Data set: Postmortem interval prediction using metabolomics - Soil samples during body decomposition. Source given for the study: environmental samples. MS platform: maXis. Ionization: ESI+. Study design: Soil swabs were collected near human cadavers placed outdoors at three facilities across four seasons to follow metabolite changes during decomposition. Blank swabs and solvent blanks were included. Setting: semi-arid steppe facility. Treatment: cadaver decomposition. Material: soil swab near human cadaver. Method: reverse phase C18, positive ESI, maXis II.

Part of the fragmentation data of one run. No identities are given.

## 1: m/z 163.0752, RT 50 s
- 163.074 (100)
- 105.033 (28)

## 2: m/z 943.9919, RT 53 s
- 943.993 (100)
- 902.011 (8)
- 769.963 (7)
- 700.573 (7)
- 685.134 (4)
- 663.372 (6)
- 663.264 (8)
- 649.159 (6)
- 451.957 (9)
- 436.900 (6)
- 359.228 (11)
- 254.971 (3)

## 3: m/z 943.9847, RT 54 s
- 943.993 (100)
- 941.023 (4)
- 902.952 (10)
- 868.265 (5)
- 816.016 (5)
- 790.005 (5)
- 677.981 (5)
- 663.378 (2)
- 661.537 (5)
- 629.100 (4)
- 598.980 (4)
- 598.269 (3)
- 565.959 (5)
- 545.949 (5)
- 501.117 (5)
- 496.143 (2)
- 480.899 (8)
- 480.399 (7)
- 465.122 (8)
- 447.103 (5)
- 386.469 (9)
- 361.955 (7)
- 175.991 (8)

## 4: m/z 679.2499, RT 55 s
- 397.038 (2)
- 391.941 (2)
- 367.133 (4)
- 366.139 (25)
- 365.135 (100)
- 365.045 (7)
- 364.849 (2)
- 338.110 (9)
- 337.102 (60)
- 179.807 (2)
- 153.806 (2)

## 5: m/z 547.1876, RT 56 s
- 338.103 (20)
- 338.041 (4)
- 337.103 (100)
- 337.017 (2)
- 233.078 (14)

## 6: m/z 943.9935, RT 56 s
- 943.998 (100)
- 902.989 (2)
- 902.024 (4)
- 866.920 (5)
- 678.661 (6)
- 673.085 (3)
- 664.910 (5)
- 663.326 (3)
- 661.171 (4)
- 629.138 (3)
- 593.799 (6)
- 545.936 (4)
- 530.469 (3)
- 524.138 (4)
- 475.443 (7)
- 377.898 (5)
- 338.120 (5)
- 261.087 (4)
- 238.947 (5)
- 233.071 (8)

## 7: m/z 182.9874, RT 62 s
- 182.990 (9)
- 165.091 (17)
- 160.036 (5)
- 159.968 (100)
- 147.078 (8)
- 141.948 (25)
- 125.059 (14)
- 97.963 (9)
- 95.077 (19)

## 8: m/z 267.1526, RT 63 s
- 265.127 (79)
- 251.200 (80)
- 248.247 (80)
- 245.029 (26)
- 220.925 (100)
- 115.013 (47)
- 99.991 (77)
- 93.075 (79)

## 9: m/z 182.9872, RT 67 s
- 178.077 (6)
- 177.972 (92)
- 165.091 (21)
- 160.969 (15)
- 160.180 (4)
- 159.969 (100)
- 147.072 (22)
- 141.940 (16)
- 141.075 (19)
- 130.963 (14)
- 125.948 (19)
- 113.965 (9)
- 97.959 (19)

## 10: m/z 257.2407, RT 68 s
- 257.244 (100)
- 252.926 (5)
- 250.941 (49)
- 238.228 (38)
- 237.222 (27)
- 235.082 (23)
- 229.070 (16)
- 191.106 (25)
- 178.997 (27)
- 171.137 (29)
- 95.086 (13)

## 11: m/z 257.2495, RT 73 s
- 207.014 (100)
- 197.092 (84)
- 126.057 (81)
- 115.077 (75)

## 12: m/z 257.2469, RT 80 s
- 257.244 (100)
- 247.089 (13)
- 239.244 (13)
- 239.128 (16)
- 235.112 (7)
- 228.950 (12)
- 163.060 (18)
- 153.129 (23)
- 128.878 (9)
- 125.096 (16)

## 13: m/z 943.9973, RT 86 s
- 943.995 (100)
- 941.500 (3)
- 902.019 (4)
- 901.988 (4)
- 859.418 (2)
- 816.973 (2)
- 810.806 (3)
- 787.088 (5)
- 772.116 (5)
- 684.418 (5)
- 679.257 (3)
- 679.225 (5)
- 677.963 (5)
- 677.888 (5)
- 676.532 (4)
- 663.171 (5)
- 657.962 (4)
- 636.330 (4)
- 603.123 (5)
- 565.987 (6)
- 565.850 (4)
- 519.873 (5)
- 490.911 (8)
- 453.958 (5)
- 417.084 (6)
- 384.052 (5)
- 156.907 (3)

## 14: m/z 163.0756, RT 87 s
- 141.048 (40)
- 107.080 (33)
- 106.039 (37)
- 105.025 (100)

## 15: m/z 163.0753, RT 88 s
- 163.071 (100)
- 105.036 (34)

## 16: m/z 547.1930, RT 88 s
- 544.162 (3)
- 509.001 (2)
- 482.983 (2)
- 339.122 (3)
- 338.110 (18)
- 337.106 (100)
- 337.007 (3)
- 319.141 (3)
- 264.056 (3)
- 233.081 (15)

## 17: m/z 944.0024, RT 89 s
- 928.679 (17)
- 903.002 (84)
- 885.879 (21)
- 790.887 (29)
- 789.943 (26)
- 663.356 (53)
- 662.759 (42)
- 657.990 (46)
- 628.787 (49)
- 565.965 (100)
- 451.096 (54)
- 441.939 (59)
- 399.097 (45)
- 365.141 (61)
- 339.216 (86)
- 337.095 (78)
- 321.934 (62)
- 321.169 (46)
- 253.973 (22)

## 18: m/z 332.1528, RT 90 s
- 316.102 (10)
- 316.054 (11)
- 315.103 (20)
- 287.151 (7)
- 285.186 (8)
- 217.013 (11)
- 161.990 (9)
- 151.068 (9)
- 151.050 (16)
- 150.066 (27)
- 150.045 (8)
- 149.061 (100)
- 105.013 (13)

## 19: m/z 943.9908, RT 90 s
- 943.985 (100)
- 939.964 (4)
- 933.570 (5)
- 923.907 (2)
- 902.026 (2)
- 789.940 (5)
- 712.120 (5)
- 677.960 (6)
- 665.055 (3)
- 640.074 (5)
- 635.294 (8)
- 597.272 (4)
- 595.183 (4)
- 565.939 (3)
- 545.970 (4)
- 535.784 (5)
- 385.020 (7)
- 381.065 (4)
- 365.127 (5)
- 337.178 (5)
- 285.880 (4)
- 91.059 (1)

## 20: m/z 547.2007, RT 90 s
- 339.110 (2)
- 338.113 (14)
- 337.102 (100)
- 329.211 (2)
- 311.262 (3)
- 293.197 (3)
- 285.065 (3)
- 233.083 (11)
- 233.033 (2)
- 105.039 (3)
- 93.987 (2)

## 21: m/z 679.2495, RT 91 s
- 366.143 (16)
- 365.135 (100)
- 365.065 (4)
- 338.115 (7)
- 337.102 (54)

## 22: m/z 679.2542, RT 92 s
- 367.152 (3)
- 366.140 (31)
- 365.136 (100)
- 339.113 (3)
- 338.110 (18)
- 337.104 (77)
- 337.020 (2)

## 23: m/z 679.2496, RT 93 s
- 367.146 (5)
- 366.142 (27)
- 366.096 (8)
- 366.032 (3)
- 365.137 (100)
- 339.053 (2)
- 338.106 (6)
- 338.084 (5)
- 337.102 (45)
- 337.035 (6)
- 243.097 (2)

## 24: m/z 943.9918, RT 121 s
- 943.995 (100)
- 926.087 (2)
- 902.013 (2)
- 901.959 (4)
- 791.008 (3)
- 780.956 (7)
- 733.142 (2)
- 729.649 (3)
- 729.239 (8)
- 663.377 (7)
- 492.793 (6)
- 481.697 (4)
- 393.142 (6)
- 369.962 (7)
- 369.168 (7)
- 365.109 (5)
- 346.205 (6)
- 339.952 (3)
- 232.971 (5)

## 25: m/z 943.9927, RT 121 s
- 901.975 (29)
- 775.011 (44)
- 744.999 (44)
- 731.085 (46)
- 677.969 (54)
- 663.352 (50)
- 657.973 (50)
- 580.033 (60)
- 560.241 (81)
- 556.504 (70)
- 545.967 (64)
- 476.776 (91)
- 445.012 (66)
- 439.049 (100)
- 339.207 (54)
- 338.106 (63)
- 338.072 (53)
- 337.102 (77)
- 332.159 (54)

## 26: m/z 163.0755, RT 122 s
- 132.053 (30)
- 113.036 (38)
- 106.033 (14)
- 105.032 (100)

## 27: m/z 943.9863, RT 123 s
- 944.000 (100)
- 927.767 (3)
- 921.985 (11)
- 918.241 (8)
- 901.997 (10)
- 901.864 (7)
- 789.919 (9)
- 774.978 (5)
- 773.902 (7)
- 709.280 (13)
- 678.740 (6)
- 657.974 (2)
- 647.101 (5)
- 617.047 (8)
- 566.959 (15)
- 535.055 (8)
- 517.138 (8)
- 493.092 (11)
- 482.990 (8)
- 469.094 (5)
- 409.057 (6)
- 391.080 (13)
- 336.985 (4)
- 248.903 (14)

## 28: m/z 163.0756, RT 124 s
- 163.077 (100)
- 139.980 (5)
- 105.035 (13)
- 105.010 (7)

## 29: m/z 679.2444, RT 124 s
- 367.146 (2)
- 366.134 (20)
- 366.079 (2)
- 365.134 (100)
- 365.023 (3)
- 339.087 (2)
- 338.107 (9)
- 338.077 (3)
- 337.105 (56)

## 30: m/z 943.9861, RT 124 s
- 941.562 (56)
- 941.313 (59)
- 926.396 (24)
- 903.159 (32)
- 902.910 (47)
- 902.777 (33)
- 902.043 (41)
- 902.004 (45)
- 816.200 (27)
- 769.953 (49)
- 704.222 (60)
- 678.723 (31)
- 677.961 (65)
- 677.905 (47)
- 663.354 (63)
- 663.314 (89)
- 627.327 (49)
- 565.888 (43)
- 545.932 (100)
- 544.884 (43)
- 505.923 (72)
- 454.926 (48)
- 406.030 (53)
- 399.105 (19)
- 337.104 (97)
- 321.930 (51)
- 312.935 (72)
- 244.010 (24)

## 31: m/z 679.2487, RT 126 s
- 367.140 (5)
- 366.133 (25)
- 365.136 (100)
- 339.099 (2)
- 338.108 (7)
- 337.101 (57)

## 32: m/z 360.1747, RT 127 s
- 343.088 (7)
- 339.232 (6)
- 313.215 (7)
- 249.122 (9)
- 233.090 (7)
- 189.169 (14)
- 164.075 (14)
- 163.077 (100)
- 162.983 (7)
- 105.032 (24)

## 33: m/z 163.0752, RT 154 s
- 105.031 (100)

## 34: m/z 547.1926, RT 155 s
- 527.009 (3)
- 338.107 (21)
- 338.051 (2)
- 337.172 (3)
- 337.105 (100)
- 234.083 (2)
- 233.079 (15)

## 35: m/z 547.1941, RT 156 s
- 339.098 (2)
- 338.105 (22)
- 338.059 (4)
- 337.101 (100)
- 336.996 (4)
- 233.078 (17)

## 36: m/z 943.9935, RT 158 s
- 943.986 (100)
- 824.975 (5)
- 815.722 (5)
- 789.987 (9)
- 787.945 (8)
- 664.365 (4)
- 663.335 (6)
- 663.304 (5)
- 633.053 (12)
- 625.231 (6)
- 621.881 (7)
- 579.181 (7)
- 565.959 (7)
- 520.929 (6)
- 480.854 (13)
- 480.489 (9)
- 463.153 (7)
- 462.936 (6)
- 435.103 (9)
- 403.101 (6)
- 395.903 (8)
- 337.191 (9)
- 337.109 (17)
- 337.075 (8)
- 323.145 (5)
- 319.939 (5)
- 244.870 (6)
- 175.219 (5)

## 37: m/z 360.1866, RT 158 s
- 358.081 (7)
- 344.159 (6)
- 343.136 (6)
- 342.211 (5)
- 339.237 (10)
- 339.205 (2)
- 332.208 (12)
- 314.885 (11)
- 233.066 (7)
- 231.064 (9)
- 195.078 (10)
- 181.094 (6)
- 173.184 (4)
- 168.964 (5)
- 164.079 (33)
- 164.042 (8)
- 163.076 (100)
- 105.039 (22)
- 104.897 (11)

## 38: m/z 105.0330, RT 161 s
- 105.092 (4)
- 105.066 (19)
- 105.032 (100)

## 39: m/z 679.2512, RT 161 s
- 366.133 (19)
- 365.134 (100)
- 365.023 (3)
- 338.107 (15)
- 337.105 (50)
- 337.040 (3)

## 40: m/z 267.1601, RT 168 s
- 250.154 (28)
- 209.092 (53)
- 182.161 (100)
- 161.105 (87)
- 150.143 (64)
- 141.125 (89)
- 137.058 (66)

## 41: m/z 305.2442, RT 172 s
- 302.069 (65)
- 280.923 (93)
- 261.173 (65)
- 249.095 (19)
- 106.030 (53)
- 105.041 (100)

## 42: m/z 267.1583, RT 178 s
- 267.160 (100)
- 260.064 (24)
- 249.097 (16)
- 248.114 (5)
- 240.002 (14)
- 227.097 (20)
- 215.030 (21)
- 200.953 (21)
- 177.159 (26)

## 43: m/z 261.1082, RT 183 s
- 261.109 (100)
- 239.026 (8)
- 237.109 (6)
- 225.135 (8)

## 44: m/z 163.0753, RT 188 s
- 163.079 (100)
- 122.023 (9)
- 105.036 (26)
- 84.085 (12)

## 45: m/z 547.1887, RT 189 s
- 365.124 (3)
- 338.109 (23)
- 337.991 (2)
- 337.102 (100)
- 337.007 (3)
- 233.073 (22)
- 115.971 (2)

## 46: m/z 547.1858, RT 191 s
- 339.197 (3)
- 339.104 (7)
- 338.106 (19)
- 337.103 (100)
- 337.013 (3)
- 233.078 (12)

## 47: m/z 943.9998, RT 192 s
- 943.992 (100)
- 904.009 (3)
- 902.960 (5)
- 901.868 (4)
- 789.973 (2)
- 776.086 (9)
- 723.161 (5)
- 682.077 (4)
- 680.930 (3)
- 663.341 (4)
- 637.975 (7)
- 633.311 (3)
- 621.080 (4)
- 566.911 (6)
- 565.956 (4)
- 545.964 (3)
- 507.892 (4)
- 482.911 (2)
- 471.953 (4)
- 452.887 (4)
- 406.003 (4)
- 337.102 (11)
- 321.921 (6)
- 302.028 (8)
- 300.000 (8)
- 233.086 (8)
- 219.011 (5)

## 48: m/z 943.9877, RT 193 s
- 943.999 (100)
- 901.990 (5)
- 870.294 (5)
- 745.235 (5)
- 733.853 (2)
- 689.475 (6)
- 657.962 (11)
- 617.011 (7)
- 605.071 (6)
- 586.568 (7)
- 565.979 (7)
- 543.958 (6)
- 512.069 (11)
- 388.897 (5)
- 373.065 (2)
- 371.209 (6)
- 337.096 (9)
- 290.943 (3)
- 269.103 (9)
- 233.075 (6)
- 125.086 (10)

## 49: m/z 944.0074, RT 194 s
- 943.994 (100)
- 901.969 (3)
- 790.018 (3)
- 782.843 (3)
- 727.802 (3)
- 677.949 (9)
- 661.343 (4)
- 657.871 (3)
- 610.347 (2)
- 582.829 (6)
- 480.480 (5)
- 480.450 (5)
- 435.090 (4)
- 424.413 (5)
- 406.961 (6)
- 372.101 (5)
- 341.934 (6)
- 337.094 (7)
- 337.059 (5)
- 223.080 (7)

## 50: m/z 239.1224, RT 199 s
- 185.015 (11)
- 164.080 (12)
- 163.073 (100)
- 162.972 (14)
- 138.977 (12)
- 117.090 (10)
- 95.081 (11)
- 91.053 (7)

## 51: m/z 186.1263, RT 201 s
- 181.127 (100)
- 181.050 (41)
- 166.155 (31)
- 164.105 (44)
- 163.118 (45)
- 161.102 (42)
- 145.105 (37)
- 140.993 (21)
- 132.971 (48)
- 131.973 (43)
- 125.950 (44)
- 121.098 (26)
- 106.037 (54)
- 97.070 (48)
